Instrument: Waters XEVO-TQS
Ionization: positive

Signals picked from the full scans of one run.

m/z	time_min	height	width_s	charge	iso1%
571.475	12.84	1.3e7	17	-	-
402.419	12.86	1.6e7	193	-	-
760.683	12.88	1.5e7	144	-	-
362.794	12.88	1.4e7	35	-	-
326.561	12.88	1.4e7	8	-	-
388.720	12.88	1.2e7	7	-	-
834.482	12.90	1.5e7	49	-	-
326.113	12.90	1.5e7	54	-	-
570.835	12.91	1.4e7	24	-	-
542.670	12.93	1.6e7	10	-	-
268.370	12.93	1.5e7	14	-	-
267.986	12.95	1.3e7	21	-	-
180.983	12.97	1.3e7	11	-	-
460.608	13.02	1.6e7	92	-	-
268.114	13.02	1.4e7	49	-	-
612.633	13.04	1.4e7	14	-	-
537.165	13.04	1.3e7	15	-	-
488.261	13.04	1.3e7	8	-	-
542.670	13.07	1.5e7	59	-	-
488.069	13.07	1.4e7	21	-	-
570.771	13.09	1.5e7	117	-	-
834.610	13.09	1.5e7	11	-	-
326.498	13.11	1.5e7	22	-	-
181.111	13.11	1.3e7	6	-	-
570.899	13.13	1.3e7	8	-	-
402.483	13.14	1.5e7	59	-	-
761.003	13.14	1.5e7	97	-	-
569.939	13.16	1.4e7	14	-	-
541.838	13.16	1.2e7	8	-	-
402.035	13.18	1.4e7	21	-	-
760.939	13.18	1.4e7	18	-	-
831.346	13.18	1.3e7	10	-	-
326.113	13.20	1.4e7	10	-	-
388.720	13.21	1.4e7	12	-	-
268.050	13.25	1.4e7	20	-	-
180.983	13.25	1.4e7	44	-	-
326.049	13.27	1.2e7	11	-	-
834.546	13.30	1.5e7	14	-	-
180.919	13.30	1.5e7	17	-	-
536.461	13.32	1.6e7	8	-	-
